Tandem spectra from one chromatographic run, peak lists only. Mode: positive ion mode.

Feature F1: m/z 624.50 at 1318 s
* 279.232 -> 55
* 355.074 -> 38
* 557.459 -> 33
* 573.452 -> 49
* 575.469 -> 51
* 589.449 -> 38
* 591.461 -> 63
* 593.475 -> 46
* 601.390 -> 63
* 603.409 -> 100
* 603.537 -> 44
* 604.415 -> 45
* 605.427 -> 95
* 606.435 -> 55
* 607.454 -> 80
* 608.456 -> 38
* 609.464 -> 83
* 610.185 -> 56
* 611.183 -> 42
* 611.456 -> 55
* 613.441 -> 60
* 614.463 -> 50
* 615.456 -> 70
* 616.455 -> 34
* 617.389 -> 43
* 619.403 -> 82
* 620.416 -> 46
* 621.413 -> 83

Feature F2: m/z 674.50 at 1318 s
* 184.072 -> 29
* 495.264 -> 13
* 551.327 -> 15
* 607.386 -> 19
* 650.443 -> 28
* 651.456 -> 100
* 652.460 -> 46
* 653.303 -> 10
* 653.461 -> 33
* 654.454 -> 8
* 655.455 -> 12
* 657.420 -> 22
* 658.488 -> 13
* 659.418 -> 30
* 660.411 -> 8
* 661.411 -> 40
* 662.408 -> 18
* 663.443 -> 78
* 664.449 -> 39
* 665.445 -> 43
* 666.444 -> 17
* 667.407 -> 10
* 667.472 -> 8
* 669.395 -> 22
* 670.528 -> 10
* 671.427 -> 17
* 672.437 -> 10
* 672.527 -> 29

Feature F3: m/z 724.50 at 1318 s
* 184.074 -> 100
* 185.077 -> 12
* 680.447 -> 8
* 701.402 -> 16
* 701.561 -> 69
* 702.414 -> 7
* 702.567 -> 37
* 703.448 -> 12
* 703.578 -> 37
* 704.455 -> 6
* 704.576 -> 18
* 705.473 -> 17
* 705.596 -> 5
* 706.498 -> 7
* 707.479 -> 17
* 708.476 -> 7
* 709.482 -> 8
* 714.471 -> 5
* 715.457 -> 8
* 715.561 -> 7
* 716.556 -> 25
* 717.524 -> 24
* 718.479 -> 5
* 718.564 -> 10
* 719.430 -> 5
* 720.530 -> 5
* 721.501 -> 11
* 722.503 -> 8

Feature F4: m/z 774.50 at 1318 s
* 184.075 -> 59
* 708.479 -> 15
* 743.567 -> 9
* 751.564 -> 46
* 752.544 -> 21
* 753.541 -> 23
* 754.536 -> 22
* 755.547 -> 30
* 756.559 -> 37
* 757.533 -> 31
* 758.223 -> 9
* 758.571 -> 19
* 759.227 -> 9
* 759.470 -> 9
* 759.569 -> 20
* 760.576 -> 40
* 761.571 -> 32
* 762.583 -> 14
* 764.498 -> 12
* 765.536 -> 16
* 767.550 -> 100
* 768.551 -> 48
* 769.525 -> 42
* 770.522 -> 27
* 771.533 -> 28
* 772.575 -> 10

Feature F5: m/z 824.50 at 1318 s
* 184.072 -> 25
* 549.488 -> 21
* 575.502 -> 63
* 576.501 -> 28
* 800.564 -> 19
* 801.555 -> 43
* 802.549 -> 60
* 803.521 -> 35
* 804.565 -> 77
* 805.531 -> 20
* 805.598 -> 37
* 806.560 -> 82
* 807.560 -> 27
* 808.557 -> 24
* 809.505 -> 29
* 810.507 -> 20
* 811.519 -> 68
* 813.520 -> 51
* 813.599 -> 36
* 814.560 -> 39
* 815.545 -> 59
* 816.569 -> 44
* 817.562 -> 32
* 818.513 -> 100
* 819.515 -> 71
* 820.529 -> 49
* 821.525 -> 29
* 822.551 -> 39

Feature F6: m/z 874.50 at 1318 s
* 298.993 -> 17
* 575.505 -> 100
* 576.509 -> 44
* 577.519 -> 32
* 599.507 -> 74
* 600.509 -> 36
* 601.516 -> 54
* 602.533 -> 19
* 603.536 -> 84
* 604.539 -> 51
* 627.540 -> 33
* 851.546 -> 26
* 852.558 -> 25
* 853.558 -> 31
* 854.562 -> 24
* 855.567 -> 42
* 856.569 -> 35
* 857.525 -> 74
* 858.531 -> 33
* 859.540 -> 41
* 860.593 -> 19
* 861.546 -> 34
* 862.579 -> 19
* 863.585 -> 25
* 869.569 -> 41
* 870.599 -> 40
* 871.591 -> 31
* 874.490 -> 66

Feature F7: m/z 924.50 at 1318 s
* 463.343 -> 17
* 477.359 -> 20
* 487.340 -> 16
* 491.309 -> 21
* 625.511 -> 24
* 626.522 -> 20
* 627.528 -> 73
* 628.535 -> 41
* 887.552 -> 16
* 888.561 -> 18
* 900.510 -> 19
* 901.514 -> 100
* 902.518 -> 43
* 903.527 -> 39
* 904.585 -> 22
* 906.587 -> 25
* 909.542 -> 41
* 910.563 -> 20
* 911.443 -> 40
* 911.505 -> 30
* 912.595 -> 19
* 913.464 -> 24
* 913.572 -> 19
* 914.634 -> 46
* 915.616 -> 22
* 922.014 -> 16
* 922.633 -> 27
* 924.503 -> 39

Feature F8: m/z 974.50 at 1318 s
* 477.343 -> 25
* 505.333 -> 28
* 507.286 -> 89
* 523.253 -> 59
* 524.263 -> 27
* 527.316 -> 28
* 529.258 -> 37
* 543.272 -> 30
* 545.247 -> 41
* 951.556 -> 26
* 952.571 -> 26
* 953.647 -> 35
* 954.613 -> 39
* 955.607 -> 35
* 958.681 -> 50
* 959.424 -> 28
* 959.617 -> 31
* 959.686 -> 36
* 961.467 -> 42
* 962.651 -> 41
* 963.472 -> 100
* 963.601 -> 29
* 964.475 -> 42
* 965.490 -> 39
* 965.843 -> 27
* 969.533 -> 29
* 970.672 -> 26
* 971.554 -> 29

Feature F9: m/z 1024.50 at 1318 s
* 527.303 -> 42
* 535.400 -> 75
* 537.416 -> 40
* 545.253 -> 42
* 551.373 -> 69
* 557.363 -> 66
* 558.343 -> 58
* 561.224 -> 61
* 561.414 -> 100
* 571.323 -> 50
* 573.341 -> 56
* 574.364 -> 67
* 575.357 -> 43
* 577.393 -> 61
* 579.352 -> 36
* 599.381 -> 41
* 1002.693 -> 67
* 1003.706 -> 51
* 1005.580 -> 62
* 1007.577 -> 52
* 1007.666 -> 65
* 1008.552 -> 46
* 1009.653 -> 55
* 1011.586 -> 58
* 1015.670 -> 86
* 1017.647 -> 50
* 1021.592 -> 48
* 1021.684 -> 71

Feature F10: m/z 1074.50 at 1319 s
* 533.371 -> 40
* 535.399 -> 58
* 537.408 -> 39
* 551.372 -> 78
* 553.384 -> 62
* 557.362 -> 60
* 559.378 -> 57
* 561.416 -> 82
* 573.372 -> 34
* 575.367 -> 50
* 577.390 -> 68
* 589.331 -> 48
* 599.366 -> 46
* 613.324 -> 36
* 615.343 -> 74
* 617.320 -> 33
* 627.279 -> 38
* 631.449 -> 32
* 637.321 -> 40
* 1051.628 -> 45
* 1052.648 -> 68
* 1053.580 -> 32
* 1061.642 -> 92
* 1062.613 -> 48
* 1063.710 -> 32
* 1064.714 -> 41
* 1067.647 -> 100
* 1069.659 -> 35

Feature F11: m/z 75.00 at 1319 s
* 51.022 -> 6
* 53.001 -> 18
* 53.037 -> 10
* 54.002 -> 4
* 55.052 -> 6
* 58.026 -> 3
* 59.048 -> 100
* 60.043 -> 22
* 60.078 -> 3
* 61.029 -> 11
* 65.038 -> 6
* 69.043 -> 19
* 70.063 -> 9
* 72.042 -> 3
* 72.079 -> 6
* 73.064 -> 4

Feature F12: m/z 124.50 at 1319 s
* 55.054 -> 23
* 58.065 -> 47
* 59.049 -> 95
* 59.072 -> 20
* 61.029 -> 19
* 65.038 -> 70
* 67.051 -> 17
* 69.069 -> 20
* 72.080 -> 34
* 73.064 -> 62
* 77.037 -> 38
* 79.053 -> 20
* 89.059 -> 15
* 91.052 -> 41
* 92.048 -> 17
* 93.056 -> 31
* 106.063 -> 18
* 107.068 -> 23
* 108.079 -> 43
* 109.009 -> 34
* 109.074 -> 19
* 114.093 -> 20
* 116.066 -> 20
* 118.084 -> 100
* 120.081 -> 16
* 121.028 -> 64
* 121.089 -> 32
* 122.095 -> 60

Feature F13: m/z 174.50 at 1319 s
* 57.071 -> 9
* 67.054 -> 7
* 69.072 -> 6
* 73.065 -> 8
* 79.054 -> 9
* 81.071 -> 5
* 91.057 -> 9
* 93.067 -> 11
* 102.093 -> 17
* 105.072 -> 9
* 107.087 -> 11
* 115.055 -> 5
* 116.105 -> 6
* 135.107 -> 11
* 141.064 -> 6
* 149.023 -> 23
* 149.097 -> 7
* 152.145 -> 9
* 156.080 -> 7
* 158.097 -> 7
* 158.156 -> 100
* 159.088 -> 7
* 159.160 -> 12
* 161.136 -> 6
* 162.124 -> 8
* 163.040 -> 5
* 170.098 -> 14
* 172.102 -> 7

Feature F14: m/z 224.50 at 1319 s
* 67.055 -> 38
* 69.071 -> 18
* 79.055 -> 27
* 81.071 -> 34
* 91.055 -> 25
* 93.071 -> 37
* 95.086 -> 32
* 105.070 -> 22
* 107.087 -> 25
* 109.102 -> 19
* 119.086 -> 24
* 121.103 -> 33
* 131.086 -> 22
* 133.103 -> 17
* 135.082 -> 19
* 135.118 -> 29
* 145.102 -> 19
* 147.114 -> 25
* 149.024 -> 83
* 163.148 -> 41
* 177.129 -> 20
* 189.165 -> 23
* 197.192 -> 28
* 205.160 -> 100
* 206.160 -> 18
* 207.175 -> 36
* 219.179 -> 24
* 220.183 -> 44

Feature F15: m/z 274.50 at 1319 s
* 55.054 -> 4
* 57.071 -> 9
* 67.055 -> 11
* 69.071 -> 7
* 71.086 -> 6
* 81.070 -> 14
* 83.086 -> 5
* 95.086 -> 12
* 97.102 -> 6
* 109.103 -> 7
* 119.086 -> 5
* 121.103 -> 6
* 123.118 -> 6
* 133.101 -> 6
* 135.117 -> 7
* 137.134 -> 5
* 149.024 -> 100
* 150.028 -> 10
* 158.155 -> 16
* 205.087 -> 6
* 245.229 -> 11
* 247.245 -> 5
* 251.203 -> 8
* 256.301 -> 7
* 263.242 -> 10
* 265.255 -> 6
* 270.281 -> 64
* 271.286 -> 18

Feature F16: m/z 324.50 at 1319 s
* 57.069 -> 15
* 69.069 -> 15
* 81.070 -> 15
* 95.086 -> 17
* 97.101 -> 13
* 121.099 -> 21
* 139.110 -> 19
* 185.116 -> 48
* 239.238 -> 30
* 241.179 -> 40
* 247.238 -> 15
* 263.237 -> 16
* 270.282 -> 15
* 279.230 -> 28
* 281.244 -> 35
* 282.249 -> 16
* 297.278 -> 25
* 304.299 -> 15
* 305.244 -> 15
* 309.240 -> 14
* 311.266 -> 12
* 312.361 -> 66
* 313.272 -> 100
* 313.364 -> 19
* 314.276 -> 17
* 315.254 -> 31
* 316.266 -> 15
* 319.289 -> 12

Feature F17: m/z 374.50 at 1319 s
* 81.070 -> 29
* 95.085 -> 33
* 121.099 -> 34
* 131.084 -> 23
* 133.098 -> 33
* 135.117 -> 28
* 149.023 -> 93
* 149.132 -> 22
* 266.999 -> 27
* 277.146 -> 39
* 319.192 -> 24
* 319.302 -> 24
* 333.270 -> 26
* 337.309 -> 37
* 340.355 -> 27
* 343.265 -> 42
* 345.275 -> 32
* 346.219 -> 25
* 347.291 -> 35
* 353.265 -> 39
* 354.338 -> 22
* 355.072 -> 42
* 357.165 -> 22
* 357.278 -> 53
* 361.285 -> 85
* 363.310 -> 100
* 364.330 -> 28
* 369.354 -> 31

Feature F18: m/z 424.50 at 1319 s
* 149.024 -> 41
* 171.139 -> 59
* 189.164 -> 31
* 199.166 -> 28
* 207.176 -> 25
* 225.186 -> 25
* 319.267 -> 27
* 363.324 -> 27
* 375.328 -> 33
* 385.313 -> 34
* 387.327 -> 89
* 388.326 -> 31
* 389.344 -> 53
* 391.330 -> 34
* 393.325 -> 26
* 401.343 -> 48
* 403.349 -> 70
* 404.342 -> 39
* 405.345 -> 100
* 406.338 -> 29
* 407.327 -> 38
* 411.327 -> 53
* 413.339 -> 61
* 415.351 -> 56
* 417.357 -> 63
* 418.350 -> 37
* 419.341 -> 45
* 421.343 -> 44

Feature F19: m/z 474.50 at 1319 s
* 223.171 -> 100
* 279.234 -> 43
* 377.345 -> 71
* 389.343 -> 47
* 395.355 -> 85
* 401.342 -> 38
* 405.372 -> 44
* 411.330 -> 37
* 413.345 -> 48
* 415.359 -> 60
* 417.375 -> 82
* 419.355 -> 49
* 429.342 -> 42
* 431.358 -> 94
* 433.372 -> 70
* 435.381 -> 36
* 441.369 -> 37
* 447.351 -> 88
* 449.365 -> 72
* 455.373 -> 48
* 457.368 -> 43
* 459.381 -> 37
* 461.384 -> 46
* 463.364 -> 61
* 464.372 -> 38
* 465.364 -> 51
* 467.377 -> 59
* 469.338 -> 65

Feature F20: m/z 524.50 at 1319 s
* 223.171 -> 16
* 279.235 -> 18
* 281.250 -> 31
* 299.261 -> 15
* 339.254 -> 29
* 391.359 -> 26
* 467.391 -> 30
* 475.383 -> 20
* 483.383 -> 18
* 485.402 -> 31
* 493.393 -> 23
* 501.396 -> 62
* 502.402 -> 24
* 503.410 -> 100
* 504.415 -> 46
* 505.333 -> 47
* 506.337 -> 18
* 507.350 -> 31
* 508.354 -> 15
* 509.380 -> 18
* 513.359 -> 14
* 515.375 -> 35
* 517.389 -> 41
* 518.395 -> 16
* 519.406 -> 45
* 520.411 -> 23
* 521.423 -> 88
* 522.426 -> 45

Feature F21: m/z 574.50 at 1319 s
* 279.233 -> 14
* 503.410 -> 11
* 519.404 -> 17
* 521.422 -> 30
* 522.424 -> 11
* 535.401 -> 10
* 537.418 -> 10
* 539.434 -> 16
* 543.404 -> 10
* 545.420 -> 10
* 547.438 -> 10
* 550.629 -> 48
* 551.371 -> 89
* 551.632 -> 19
* 552.374 -> 40
* 553.384 -> 62
* 554.389 -> 25
* 555.379 -> 26
* 556.405 -> 14
* 557.365 -> 60
* 558.369 -> 20
* 559.385 -> 66
* 560.389 -> 26
* 561.411 -> 100
* 562.416 -> 37
* 563.425 -> 25
* 565.440 -> 12
* 571.335 -> 10

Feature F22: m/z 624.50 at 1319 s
* 279.229 -> 33
* 355.068 -> 31
* 573.448 -> 33
* 575.463 -> 39
* 589.444 -> 34
* 591.459 -> 39
* 601.383 -> 63
* 603.405 -> 96
* 603.533 -> 36
* 604.402 -> 36
* 605.421 -> 100
* 606.418 -> 41
* 607.446 -> 65
* 608.448 -> 35
* 609.459 -> 57
* 610.181 -> 48
* 610.467 -> 30
* 611.335 -> 31
* 613.441 -> 48
* 615.344 -> 44
* 615.460 -> 65
* 616.337 -> 31
* 617.375 -> 37
* 617.451 -> 31
* 619.399 -> 60
* 620.400 -> 42
* 621.417 -> 66
* 622.419 -> 32

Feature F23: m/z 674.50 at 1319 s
* 184.072 -> 26
* 495.263 -> 10
* 551.322 -> 19
* 607.383 -> 17
* 608.397 -> 8
* 650.446 -> 35
* 651.455 -> 100
* 652.458 -> 40
* 653.461 -> 36
* 654.461 -> 10
* 655.455 -> 18
* 657.438 -> 20
* 658.410 -> 7
* 658.490 -> 11
* 659.400 -> 31
* 660.435 -> 14
* 661.411 -> 44
* 662.417 -> 24
* 663.443 -> 90
* 664.447 -> 38
* 665.440 -> 41
* 666.435 -> 13
* 667.437 -> 21
* 669.399 -> 22
* 670.413 -> 7
* 671.420 -> 22
* 672.402 -> 8
* 672.520 -> 36

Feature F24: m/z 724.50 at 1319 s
* 184.073 -> 100
* 185.077 -> 9
* 680.439 -> 12
* 681.447 -> 6
* 701.411 -> 20
* 701.557 -> 58
* 702.411 -> 9
* 702.557 -> 33
* 703.461 -> 13
* 703.570 -> 35
* 704.567 -> 19
* 705.455 -> 15
* 705.583 -> 9
* 706.482 -> 9
* 707.495 -> 9
* 709.406 -> 5
* 711.422 -> 6
* 713.472 -> 10
* 714.491 -> 7
* 715.439 -> 8
* 716.543 -> 29
* 717.448 -> 8
* 717.562 -> 19
* 718.559 -> 6
* 719.521 -> 8
* 720.509 -> 7
* 721.491 -> 12
* 722.513 -> 6

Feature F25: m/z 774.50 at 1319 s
* 184.075 -> 53
* 708.471 -> 16
* 709.475 -> 13
* 743.584 -> 8
* 751.572 -> 39
* 752.576 -> 20
* 753.548 -> 21
* 754.534 -> 27
* 755.515 -> 28
* 756.544 -> 38
* 757.532 -> 27
* 758.231 -> 17
* 758.565 -> 19
* 759.222 -> 10
* 759.521 -> 24
* 760.220 -> 8
* 760.574 -> 31
* 761.585 -> 27
* 762.543 -> 17
* 763.560 -> 22
* 765.518 -> 19
* 766.515 -> 13
* 767.549 -> 100
* 768.554 -> 56
* 769.548 -> 35
* 770.520 -> 20
* 771.534 -> 20
* 772.539 -> 15

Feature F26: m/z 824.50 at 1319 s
* 184.074 -> 34
* 549.487 -> 29
* 575.507 -> 54
* 800.598 -> 31
* 801.519 -> 20
* 801.583 -> 24
* 802.540 -> 30
* 803.527 -> 21
* 803.591 -> 20
* 804.587 -> 56
* 805.550 -> 59
* 806.556 -> 64
* 807.567 -> 40
* 808.585 -> 30
* 809.537 -> 33
* 810.542 -> 38
* 811.500 -> 51
* 812.526 -> 34
* 813.555 -> 47
* 814.559 -> 43
* 815.557 -> 65
* 816.556 -> 33
* 817.555 -> 61
* 818.506 -> 100
* 819.517 -> 76
* 820.519 -> 42
* 821.532 -> 26
* 822.565 -> 28

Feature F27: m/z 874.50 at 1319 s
* 298.997 -> 29
* 575.504 -> 100
* 576.509 -> 31
* 577.520 -> 21
* 599.503 -> 48
* 600.508 -> 26
* 601.521 -> 51
* 603.534 -> 79
* 604.535 -> 41
* 627.534 -> 38
* 851.549 -> 40
* 852.554 -> 28
* 853.562 -> 54
* 854.582 -> 27
* 855.570 -> 80
* 856.597 -> 27
* 857.523 -> 74
* 858.549 -> 29
* 859.541 -> 73
* 860.554 -> 25
* 861.547 -> 40
* 862.580 -> 31
* 863.565 -> 40
* 866.565 -> 25
* 869.546 -> 35
* 870.603 -> 58
* 871.586 -> 35
* 874.500 -> 97

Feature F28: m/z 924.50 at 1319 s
* 298.993 -> 15
* 507.281 -> 8
* 625.512 -> 15
* 627.534 -> 31
* 628.531 -> 18
* 900.519 -> 15
* 901.519 -> 100
* 902.521 -> 46
* 903.524 -> 28
* 904.571 -> 13
* 905.553 -> 18
* 907.524 -> 21
* 908.523 -> 10
* 909.551 -> 32
* 910.528 -> 23
* 911.446 -> 42
* 911.547 -> 12
* 912.456 -> 24
* 913.451 -> 19
* 913.635 -> 12
* 914.640 -> 34
* 918.517 -> 8
* 919.470 -> 14
* 919.560 -> 12
* 920.583 -> 9
* 921.475 -> 23
* 922.012 -> 13
* 924.511 -> 21

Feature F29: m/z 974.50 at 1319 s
* 507.294 -> 56
* 508.313 -> 29
* 523.254 -> 67
* 525.293 -> 30
* 527.309 -> 35
* 529.282 -> 34
* 543.261 -> 30
* 545.244 -> 53
* 553.317 -> 34
* 951.539 -> 39
* 951.645 -> 43
* 952.603 -> 35
* 953.628 -> 57
* 954.641 -> 35
* 955.646 -> 41
* 956.562 -> 40
* 957.592 -> 42
* 958.644 -> 57
* 959.671 -> 38
* 961.446 -> 42
* 961.629 -> 35
* 963.474 -> 100
* 964.469 -> 32
* 965.490 -> 80
* 967.630 -> 28
* 968.509 -> 30
* 969.612 -> 38
* 970.619 -> 53

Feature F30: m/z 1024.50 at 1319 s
* 535.390 -> 100
* 551.367 -> 74
* 561.423 -> 70
* 573.346 -> 97
* 579.332 -> 67
* 581.373 -> 76
* 599.369 -> 87
* 601.356 -> 60
* 1000.666 -> 59
* 1002.651 -> 87
* 1002.759 -> 90
* 1003.682 -> 75
* 1003.762 -> 66
* 1006.665 -> 72
* 1007.574 -> 85
* 1007.630 -> 60
* 1007.687 -> 60
* 1008.664 -> 75
* 1009.664 -> 81
* 1011.653 -> 63
* 1013.559 -> 63
* 1013.653 -> 98
* 1016.574 -> 82
* 1017.497 -> 66
* 1017.579 -> 75
* 1019.609 -> 60
* 1021.613 -> 95
* 1022.597 -> 60

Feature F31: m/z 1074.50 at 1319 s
* 537.418 -> 53
* 551.362 -> 100
* 552.376 -> 46
* 557.364 -> 50
* 559.388 -> 62
* 561.409 -> 65
* 562.424 -> 52
* 573.350 -> 56
* 575.371 -> 63
* 577.375 -> 86
* 589.333 -> 45
* 599.356 -> 47
* 611.305 -> 50
* 613.323 -> 50
* 615.342 -> 47
* 617.321 -> 51
* 1051.728 -> 49
* 1053.718 -> 47
* 1056.305 -> 58
* 1056.656 -> 51
* 1059.687 -> 71
* 1063.688 -> 58
* 1065.652 -> 68
* 1066.720 -> 75
* 1067.645 -> 46
* 1067.703 -> 46
* 1068.609 -> 49
* 1072.598 -> 51

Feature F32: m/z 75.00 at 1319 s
* 51.021 -> 5
* 53.001 -> 11
* 53.037 -> 8
* 55.052 -> 8
* 59.049 -> 100
* 60.042 -> 19
* 61.035 -> 13
* 65.038 -> 9
* 68.048 -> 3
* 69.044 -> 22
* 70.063 -> 12
* 71.057 -> 5
* 72.081 -> 3

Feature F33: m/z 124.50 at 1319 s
* 55.053 -> 23
* 58.065 -> 61
* 59.048 -> 100
* 60.043 -> 25
* 61.063 -> 25
* 65.038 -> 84
* 72.080 -> 24
* 73.063 -> 47
* 77.037 -> 56
* 78.034 -> 25
* 79.053 -> 32
* 80.050 -> 22
* 81.068 -> 22
* 89.059 -> 23
* 91.053 -> 50
* 92.051 -> 23
* 93.056 -> 36
* 100.072 -> 21
* 106.064 -> 36
* 107.071 -> 47
* 108.080 -> 43
* 109.008 -> 22
* 114.090 -> 24
* 115.054 -> 30
* 118.086 -> 55
* 120.080 -> 31
* 121.026 -> 38
* 122.096 -> 59

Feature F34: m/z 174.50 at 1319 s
* 57.071 -> 12
* 59.049 -> 7
* 67.055 -> 6
* 73.065 -> 7
* 77.038 -> 6
* 91.055 -> 7
* 93.067 -> 10
* 102.092 -> 15
* 107.084 -> 9
* 117.063 -> 6
* 121.029 -> 8
* 130.067 -> 7
* 135.046 -> 7
* 135.109 -> 11
* 143.087 -> 6
* 149.025 -> 20
* 152.143 -> 10
* 153.129 -> 8
* 158.097 -> 12
* 158.156 -> 100
* 159.155 -> 10
* 160.098 -> 6
* 163.042 -> 9
* 163.128 -> 7
* 169.085 -> 7
* 170.099 -> 10
* 171.100 -> 7
* 172.105 -> 7

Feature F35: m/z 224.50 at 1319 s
* 67.055 -> 30
* 69.071 -> 17
* 79.055 -> 20
* 81.070 -> 34
* 91.055 -> 18
* 93.070 -> 39
* 95.086 -> 32
* 105.070 -> 14
* 107.085 -> 28
* 119.086 -> 19
* 121.103 -> 21
* 131.088 -> 14
* 133.100 -> 17
* 135.083 -> 16
* 135.118 -> 22
* 145.102 -> 19
* 149.025 -> 72
* 149.097 -> 20
* 159.067 -> 16
* 163.149 -> 29
* 189.166 -> 37
* 197.191 -> 18
* 205.160 -> 100
* 206.162 -> 15
* 207.172 -> 36
* 217.108 -> 21
* 219.177 -> 22
* 220.187 -> 18

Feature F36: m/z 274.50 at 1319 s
* 55.055 -> 7
* 57.071 -> 15
* 67.054 -> 15
* 69.070 -> 9
* 71.086 -> 9
* 81.070 -> 16
* 83.086 -> 6
* 93.070 -> 6
* 95.086 -> 17
* 97.102 -> 7
* 109.102 -> 9
* 121.101 -> 9
* 133.101 -> 6
* 135.117 -> 10
* 137.132 -> 6
* 147.118 -> 6
* 149.024 -> 100
* 150.027 -> 12
* 158.154 -> 18
* 205.086 -> 6
* 245.226 -> 13
* 247.243 -> 8
* 251.200 -> 11
* 256.299 -> 7
* 263.239 -> 15
* 265.254 -> 11
* 270.280 -> 86
* 271.283 -> 22

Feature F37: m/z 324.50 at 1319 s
* 57.070 -> 17
* 69.069 -> 19
* 71.085 -> 18
* 81.069 -> 19
* 95.085 -> 22
* 121.101 -> 23
* 139.110 -> 27
* 147.080 -> 16
* 185.116 -> 49
* 239.235 -> 30
* 241.177 -> 49
* 247.242 -> 16
* 263.236 -> 17
* 265.251 -> 21
* 270.279 -> 26
* 279.232 -> 24
* 281.246 -> 24
* 291.230 -> 19
* 297.279 -> 42
* 304.299 -> 18
* 305.245 -> 23
* 309.239 -> 23
* 312.360 -> 86
* 313.273 -> 100
* 313.364 -> 23
* 314.277 -> 22
* 315.251 -> 44
* 319.292 -> 15

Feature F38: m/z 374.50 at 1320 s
* 81.072 -> 21
* 95.087 -> 29
* 129.057 -> 21
* 133.100 -> 26
* 135.118 -> 22
* 149.025 -> 100
* 251.204 -> 20
* 267.004 -> 25
* 277.148 -> 39
* 319.304 -> 27
* 333.284 -> 23
* 335.275 -> 21
* 336.326 -> 25
* 337.313 -> 26
* 338.338 -> 30
* 340.363 -> 30
* 343.261 -> 26
* 347.298 -> 23
* 353.263 -> 33
* 354.333 -> 64
* 355.074 -> 39
* 357.281 -> 35
* 359.295 -> 25
* 361.263 -> 32
* 363.307 -> 79
* 364.319 -> 24
* 369.336 -> 46
* 371.319 -> 26

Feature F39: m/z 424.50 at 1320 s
* 149.025 -> 32
* 171.139 -> 89
* 207.175 -> 18
* 225.183 -> 19
* 227.198 -> 19
* 375.325 -> 28
* 377.341 -> 30
* 385.310 -> 32
* 387.326 -> 75
* 388.326 -> 29
* 389.340 -> 44
* 391.343 -> 32
* 393.325 -> 18
* 399.322 -> 22
* 401.342 -> 40
* 403.350 -> 75
* 404.340 -> 26
* 405.340 -> 100
* 406.345 -> 28
* 407.328 -> 33
* 411.328 -> 60
* 412.337 -> 21
* 413.340 -> 44
* 415.353 -> 58
* 417.339 -> 64
* 419.336 -> 50
* 420.341 -> 24
* 421.336 -> 50

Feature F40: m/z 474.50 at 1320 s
* 223.170 -> 100
* 279.233 -> 35
* 377.342 -> 60
* 389.343 -> 38
* 395.353 -> 64
* 405.373 -> 35
* 411.327 -> 34
* 413.342 -> 37
* 415.358 -> 54
* 417.371 -> 70
* 419.354 -> 40
* 429.341 -> 48
* 431.359 -> 76
* 433.369 -> 57
* 435.379 -> 35
* 441.372 -> 39
* 443.388 -> 35
* 447.349 -> 79
* 448.354 -> 34
* 449.364 -> 54
* 455.370 -> 41
* 457.368 -> 49
* 459.385 -> 37
* 461.385 -> 41
* 463.366 -> 48
* 465.365 -> 49
* 467.377 -> 52
* 469.332 -> 69

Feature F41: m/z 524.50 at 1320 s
* 223.170 -> 15
* 263.238 -> 16
* 279.234 -> 16
* 281.249 -> 29
* 339.253 -> 24
* 391.358 -> 29
* 467.391 -> 25
* 475.383 -> 19
* 477.396 -> 14
* 483.386 -> 18
* 485.400 -> 33
* 493.394 -> 17
* 501.397 -> 54
* 502.398 -> 19
* 503.410 -> 100
* 504.417 -> 43
* 505.332 -> 43
* 506.337 -> 18
* 507.347 -> 32
* 508.355 -> 16
* 509.374 -> 14
* 515.374 -> 29
* 517.391 -> 34
* 518.390 -> 14
* 519.404 -> 46
* 520.410 -> 20
* 521.421 -> 89
* 522.426 -> 46

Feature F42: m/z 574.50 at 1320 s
* 279.233 -> 12
* 503.410 -> 9
* 519.404 -> 11
* 521.420 -> 26
* 522.423 -> 11
* 535.398 -> 7
* 537.414 -> 8
* 539.429 -> 13
* 540.432 -> 7
* 545.422 -> 7
* 547.436 -> 8
* 550.628 -> 30
* 551.370 -> 100
* 551.632 -> 11
* 552.373 -> 27
* 553.384 -> 45
* 554.392 -> 18
* 555.403 -> 16
* 557.363 -> 34
* 558.370 -> 16
* 559.382 -> 48
* 560.388 -> 17
* 561.410 -> 68
* 562.414 -> 27
* 563.425 -> 17
* 564.431 -> 7
* 565.439 -> 9
* 571.338 -> 7

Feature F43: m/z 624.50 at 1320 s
* 279.234 -> 47
* 355.072 -> 43
* 557.458 -> 37
* 573.450 -> 44
* 575.468 -> 51
* 589.449 -> 38
* 591.461 -> 59
* 593.479 -> 37
* 601.391 -> 62
* 602.396 -> 30
* 603.412 -> 79
* 604.407 -> 37
* 605.424 -> 100
* 606.427 -> 41
* 607.449 -> 66
* 608.457 -> 40
* 609.466 -> 64
* 610.187 -> 49
* 611.184 -> 30
* 611.461 -> 43
* 613.441 -> 58
* 614.459 -> 28
* 615.345 -> 40
* 615.466 -> 61
* 616.455 -> 40
* 617.371 -> 36
* 619.399 -> 64
* 621.416 -> 49

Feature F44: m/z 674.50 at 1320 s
* 184.075 -> 28
* 495.266 -> 14
* 551.329 -> 22
* 607.389 -> 21
* 608.395 -> 9
* 650.443 -> 31
* 651.457 -> 100
* 652.462 -> 46
* 653.301 -> 8
* 653.461 -> 30
* 654.467 -> 11
* 655.440 -> 21
* 656.473 -> 8
* 657.397 -> 15
* 659.421 -> 33
* 660.417 -> 11
* 661.410 -> 39
* 662.430 -> 22
* 663.440 -> 87
* 664.453 -> 47
* 665.439 -> 43
* 666.446 -> 21
* 667.433 -> 24
* 669.396 -> 19
* 670.395 -> 9
* 670.520 -> 9
* 671.417 -> 21
* 672.522 -> 35

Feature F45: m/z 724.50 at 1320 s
* 184.075 -> 100
* 185.078 -> 6
* 680.437 -> 8
* 701.425 -> 16
* 701.560 -> 60
* 702.418 -> 12
* 702.559 -> 39
* 703.408 -> 4
* 703.573 -> 46
* 704.464 -> 9
* 704.570 -> 20
* 705.481 -> 14
* 707.486 -> 12
* 708.471 -> 11
* 709.415 -> 6
* 709.494 -> 4
* 710.486 -> 6
* 711.450 -> 9
* 713.442 -> 7
* 715.471 -> 12
* 716.549 -> 28
* 717.473 -> 11
* 717.550 -> 18
* 718.563 -> 7
* 719.469 -> 8
* 719.529 -> 5
* 721.469 -> 8
* 722.469 -> 8

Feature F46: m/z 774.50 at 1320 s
* 184.074 -> 59
* 708.477 -> 16
* 709.492 -> 8
* 751.572 -> 33
* 752.586 -> 11
* 753.466 -> 9
* 753.528 -> 20
* 754.528 -> 18
* 755.457 -> 10
* 755.555 -> 14
* 756.549 -> 54
* 757.543 -> 29
* 758.225 -> 10
* 758.556 -> 24
* 759.555 -> 28
* 760.580 -> 38
* 761.568 -> 34
* 762.536 -> 10
* 763.546 -> 13
* 764.555 -> 15
* 765.531 -> 22
* 766.552 -> 11
* 767.546 -> 100
* 768.547 -> 58
* 769.534 -> 34
* 770.549 -> 19
* 771.525 -> 22
* 772.533 -> 22

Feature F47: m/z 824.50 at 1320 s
* 184.071 -> 25
* 549.482 -> 13
* 575.500 -> 37
* 800.571 -> 19
* 801.544 -> 41
* 802.538 -> 33
* 802.606 -> 23
* 803.531 -> 53
* 804.551 -> 62
* 805.549 -> 61
* 806.556 -> 46
* 807.572 -> 31
* 808.555 -> 19
* 809.534 -> 33
* 810.526 -> 14
* 811.506 -> 47
* 812.512 -> 38
* 813.525 -> 32
* 814.553 -> 35
* 815.563 -> 53
* 816.561 -> 38
* 817.546 -> 63
* 818.514 -> 100
* 819.517 -> 71
* 820.527 -> 58
* 821.521 -> 28
* 822.552 -> 15

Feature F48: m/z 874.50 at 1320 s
* 298.993 -> 25
* 575.509 -> 89
* 576.506 -> 40
* 599.505 -> 69
* 600.515 -> 19
* 601.525 -> 41
* 603.535 -> 81
* 604.541 -> 21
* 627.532 -> 34
* 851.533 -> 44
* 852.550 -> 36
* 853.580 -> 35
* 854.575 -> 41
* 855.531 -> 19
* 855.594 -> 28
* 857.529 -> 85
* 858.532 -> 30
* 859.554 -> 57
* 860.530 -> 26
* 861.570 -> 21
* 862.581 -> 19
* 863.562 -> 25
* 865.543 -> 25
* 869.547 -> 27
* 870.546 -> 18
* 870.609 -> 39
* 871.625 -> 19
* 874.501 -> 100

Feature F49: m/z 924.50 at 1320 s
* 298.995 -> 14
* 489.360 -> 15
* 523.261 -> 14
* 625.515 -> 27
* 626.516 -> 16
* 627.527 -> 62
* 628.539 -> 23
* 629.546 -> 16
* 900.522 -> 18
* 901.520 -> 100
* 901.690 -> 14
* 902.526 -> 49
* 903.527 -> 34
* 904.568 -> 20
* 905.504 -> 19
* 907.521 -> 15
* 909.553 -> 41
* 910.547 -> 24
* 911.447 -> 39
* 912.459 -> 16
* 912.591 -> 16
* 913.459 -> 22
* 913.600 -> 16
* 914.637 -> 30
* 915.648 -> 14
* 917.594 -> 17
* 921.501 -> 19
* 924.507 -> 32

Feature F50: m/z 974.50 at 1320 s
* 491.374 -> 28
* 501.349 -> 26
* 505.328 -> 39
* 507.285 -> 48
* 508.284 -> 23
* 517.277 -> 25
* 523.258 -> 76
* 525.263 -> 25
* 527.311 -> 26
* 529.331 -> 26
* 531.351 -> 29
* 533.373 -> 26
* 545.241 -> 37
* 551.375 -> 27
* 953.629 -> 43
* 954.623 -> 36
* 955.612 -> 39
* 957.617 -> 46
* 958.673 -> 61
* 959.650 -> 45
* 960.632 -> 25
* 961.439 -> 26
* 962.464 -> 26
* 963.485 -> 100
* 963.619 -> 25
* 965.490 -> 38
* 966.461 -> 33
* 972.602 -> 27

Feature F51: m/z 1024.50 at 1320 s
* 515.428 -> 49
* 531.339 -> 81
* 535.396 -> 54
* 536.400 -> 80
* 551.365 -> 67
* 553.376 -> 91
* 557.364 -> 54
* 561.211 -> 48
* 561.409 -> 94
* 567.279 -> 67
* 573.347 -> 100
* 577.382 -> 80
* 581.352 -> 55
* 589.314 -> 59
* 599.357 -> 59
* 1001.585 -> 62
* 1002.684 -> 50
* 1004.622 -> 58
* 1005.689 -> 49
* 1006.050 -> 64
* 1007.648 -> 50
* 1009.683 -> 66
* 1011.535 -> 50
* 1012.572 -> 54
* 1013.579 -> 62
* 1017.545 -> 54
* 1019.620 -> 69
* 1020.724 -> 87

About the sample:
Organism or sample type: Homo sapiens
Mass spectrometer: TripleTOF 5600+
Clinical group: NASH with hepatocellular carcinoma
Method: SWATH positive mode
Material: serum
Title: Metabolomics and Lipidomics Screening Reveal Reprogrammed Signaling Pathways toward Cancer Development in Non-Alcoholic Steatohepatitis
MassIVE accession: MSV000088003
